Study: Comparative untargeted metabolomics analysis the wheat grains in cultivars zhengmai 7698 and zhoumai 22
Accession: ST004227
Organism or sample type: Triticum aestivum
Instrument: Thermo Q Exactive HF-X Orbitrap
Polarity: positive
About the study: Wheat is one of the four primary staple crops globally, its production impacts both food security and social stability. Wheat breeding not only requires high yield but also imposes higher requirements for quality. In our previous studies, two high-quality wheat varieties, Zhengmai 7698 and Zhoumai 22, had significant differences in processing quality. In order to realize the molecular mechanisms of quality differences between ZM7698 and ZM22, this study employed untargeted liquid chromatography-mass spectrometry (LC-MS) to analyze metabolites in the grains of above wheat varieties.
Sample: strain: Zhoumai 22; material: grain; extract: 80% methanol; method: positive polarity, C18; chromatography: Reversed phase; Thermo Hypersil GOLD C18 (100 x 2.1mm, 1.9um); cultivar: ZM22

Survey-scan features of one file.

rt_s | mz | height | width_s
618 | 353.246 | 6.1e6 | 5
618 | 702.863 | 4.5e6 | 13
618 | 375.227 | 3.9e6 | 4
619 | 425.341 | 1.1e7 | 10
619 | 431.313 | 4.5e6 | 6
619 | 504.343 | 4.2e6 | 11
620 | 546.353 | 1.4e7 | 8
620 | 555.266 | 1.2e7 | 6
620 | 533.285 | 1.1e7 | 6
620 | 561.375 | 5.9e6 | 8
620 | 270.279 | 1.1e7 | 5
620 | 292.261 | 9.9e6 | 5
620 | 615.542 | 9.5e6 | 13
620 | 351.228 | 6.9e6 | 5
620 | 545.342 | 6.7e6 | 8
620 | 315.229 | 5.8e6 | 4
620 | 345.238 | 4.6e6 | 4
621 | 610.540 | 1.6e7 | 14
621 | 483.367 | 5.1e6 | 6
621 | 316.234 | 3.8e6 | 9
621 | 631.469 | 2.2e7 | 13
621 | 641.149 | 6.9e6 | 10
621 | 573.163 | 6.1e6 | 9
621 | 379.318 | 5.2e6 | 5
622 | 447.323 | 2.5e7 | 10
622 | 911.730 | 1.4e7 | 20
622 | 669.469 | 6.8e6 | 8
622 | 653.475 | 1.5e7 | 9
622 | 1208.002 | 1.3e7 | 8
622 | 503.371 | 8.6e6 | 7
622 | 615.419 | 7.3e6 | 4
622 | 687.479 | 6.9e6 | 10
622 | 616.439 | 6.0e6 | 10
622 | 677.461 | 5.6e6 | 17
622 | 615.585 | 4.3e6 | 6
623 | 689.496 | 2.8e7 | 6
623 | 749.508 | 5.8e6 | 6
623 | 641.403 | 5.3e6 | 7
623 | 482.359 | 4.9e6 | 8
623 | 1082.772 | 4.2e6 | 5
624 | 918.723 | 1.9e7 | 19
624 | 551.434 | 1.7e7 | 5
624 | 893.717 | 1.6e7 | 5
624 | 927.724 | 9.3e6 | 10
624 | 912.732 | 8.4e6 | 17
624 | 395.208 | 8.2e6 | 8
624 | 295.194 | 7.8e6 | 6
624 | 756.554 | 7.0e6 | 7
624 | 343.269 | 6.8e6 | 6
624 | 715.407 | 6.7e6 | 6
624 | 573.417 | 6.5e6 | 5
624 | 949.709 | 6.0e6 | 10
624 | 363.182 | 5.9e6 | 8
624 | 403.318 | 5.2e6 | 5
624 | 535.360 | 5.2e6 | 5
624 | 418.329 | 5.0e6 | 5
624 | 616.546 | 4.7e6 | 9
624 | 783.396 | 4.4e6 | 6
624 | 471.344 | 4.4e6 | 6
624 | 778.535 | 4.3e6 | 5
624 | 877.726 | 4.3e6 | 8
624 | 373.225 | 4.3e6 | 6
624 | 709.390 | 4.0e6 | 6
624 | 1203.865 | 3.8e6 | 3
624 | 647.421 | 2.5e7 | 6
624 | 683.483 | 2.1e7 | 9
624 | 375.296 | 1.6e7 | 6
624 | 716.522 | 1.5e7 | 10
624 | 661.464 | 1.5e7 | 9
624 | 345.230 | 1.4e7 | 5
624 | 1209.005 | 1.0e7 | 9
624 | 603.534 | 9.3e6 | 21
624 | 861.658 | 9.2e6 | 23
624 | 857.656 | 8.9e6 | 4
624 | 583.460 | 7.0e6 | 5
624 | 762.590 | 6.9e6 | 8
624 | 593.516 | 5.6e6 | 8
624 | 925.645 | 4.4e6 | 5
624 | 704.616 | 4.1e6 | 12
625 | 259.245 | 1.4e7 | 42
625 | 951.725 | 1.2e7 | 9
625 | 433.404 | 8.5e6 | 8
625 | 1086.803 | 7.4e6 | 6
625 | 350.303 | 5.4e6 | 5
625 | 361.280 | 5.1e6 | 6
625 | 349.271 | 4.5e6 | 8
625 | 409.161 | 4.5e6 | 61
625 | 405.333 | 4.4e6 | 5
625 | 931.700 | 3.9e6 | 17
625 | 631.491 | 1.8e7 | 16
625 | 449.303 | 1.8e7 | 2
625 | 539.392 | 1.4e7 | 6
625 | 659.449 | 6.7e6 | 9
625 | 928.727 | 5.7e6 | 7
625 | 407.367 | 5.6e6 | 5
625 | 433.307 | 4.7e6 | 6
625 | 667.526 | 4.5e6 | 11
625 | 781.598 | 4.0e6 | 9
626 | 479.313 | 2.0e7 | 13
626 | 425.377 | 1.2e7 | 5
626 | 495.308 | 9.1e6 | 5
626 | 431.169 | 8.8e6 | 9
626 | 505.174 | 7.4e6 | 9
626 | 562.164 | 7.4e6 | 5
626 | 499.156 | 6.6e6 | 10
626 | 548.295 | 4.0e6 | 6
626 | 365.303 | 3.8e6 | 6
627 | 463.318 | 1.0e7 | 6
627 | 507.365 | 7.0e6 | 6
627 | 347.294 | 5.2e6 | 5
627 | 585.448 | 4.7e6 | 10
627 | 356.292 | 7.1e6 | 8
627 | 335.292 | 5.6e6 | 5
628 | 1039.793 | 2.8e7 | 4
628 | 463.261 | 2.3e7 | 4
628 | 207.102 | 1.4e7 | 5
628 | 481.365 | 1.3e7 | 5
628 | 721.357 | 8.3e6 | 5
628 | 780.595 | 6.8e6 | 9
628 | 828.474 | 5.3e6 | 10
628 | 301.180 | 4.5e6 | 5
628 | 221.580 | 3.9e6 | 12
628 | 369.242 | 3.8e6 | 4
629 | 233.117 | 1.2e7 | 5
629 | 786.504 | 1.2e7 | 17
629 | 467.350 | 1.2e7 | 6
629 | 343.226 | 1.1e7 | 5
629 | 409.346 | 8.0e6 | 9
629 | 221.117 | 6.1e6 | 5
629 | 289.180 | 5.2e6 | 5
629 | 517.328 | 4.8e6 | 8
629 | 515.275 | 4.3e6 | 4
629 | 995.591 | 4.1e6 | 18
629 | 379.318 | 1.3e7 | 5
629 | 429.297 | 1.1e7 | 5
629 | 339.289 | 8.0e6 | 6
630 | 732.625 | 1.6e7 | 4
630 | 455.333 | 8.8e6 | 5
630 | 221.577 | 5.2e6 | 14
630 | 413.303 | 4.4e6 | 5
630 | 854.488 | 3.9e6 | 6
631 | 430.914 | 1.5e7 | 8
631 | 288.922 | 1.4e7 | 8
631 | 356.910 | 4.7e6 | 6
631 | 306.379 | 4.3e6 | 6
631 | 876.800 | 3.9e6 | 5
631 | 565.566 | 5.7e6 | 10
631 | 221.583 | 5.0e6 | 5
631 | 634.875 | 4.7e6 | 7
632 | 443.351 | 2.3e7 | 5
632 | 374.264 | 1.9e7 | 6
632 | 400.274 | 1.4e7 | 5
632 | 566.888 | 6.2e6 | 6
632 | 436.235 | 5.6e6 | 4
632 | 415.222 | 2.1e7 | 8
632 | 498.902 | 8.3e6 | 8
632 | 664.584 | 7.9e6 | 5
632 | 748.621 | 7.3e6 | 5
632 | 322.251 | 5.9e6 | 6
632 | 416.321 | 4.5e6 | 4
632 | 302.144 | 4.2e6 | 58
632 | 443.268 | 3.9e6 | 6
633 | 707.168 | 2.4e7 | 5
633 | 505.191 | 5.6e6 | 5
633 | 437.204 | 2.8e7 | 8
633 | 405.276 | 5.1e6 | 7
634 | 284.265 | 1.0e7 | 6
634 | 306.243 | 8.1e6 | 6
635 | 463.281 | 1.1e7 | 14
635 | 604.497 | 5.2e6 | 3
635 | 416.226 | 4.3e6 | 8
635 | 467.244 | 1.4e7 | 6
635 | 451.318 | 9.9e6 | 5
635 | 573.488 | 6.9e6 | 20
635 | 311.219 | 6.1e6 | 43
635 | 487.279 | 5.9e6 | 6
635 | 718.646 | 5.9e6 | 6
635 | 929.224 | 4.5e6 | 10
635 | 696.553 | 4.1e6 | 5
635 | 614.340 | 3.8e6 | 7
636 | 149.023 | 1.0e7 | 7
636 | 495.308 | 7.0e6 | 5
636 | 181.050 | 6.7e6 | 5
636 | 457.184 | 6.4e6 | 6
636 | 267.157 | 5.2e6 | 54
636 | 425.323 | 3.8e6 | 5
636 | 301.141 | 1.8e7 | 82
636 | 321.210 | 1.3e7 | 5
636 | 766.533 | 1.2e7 | 20
636 | 391.284 | 1.1e7 | 6
636 | 163.039 | 9.8e6 | 7
636 | 369.285 | 8.7e6 | 5
636 | 663.480 | 8.2e6 | 9
636 | 389.197 | 7.5e6 | 6
636 | 385.262 | 5.5e6 | 4
637 | 699.452 | 1.4e7 | 5
637 | 603.466 | 9.8e6 | 4
637 | 792.551 | 7.0e6 | 6
637 | 855.206 | 4.5e6 | 8
637 | 371.293 | 4.1e6 | 5
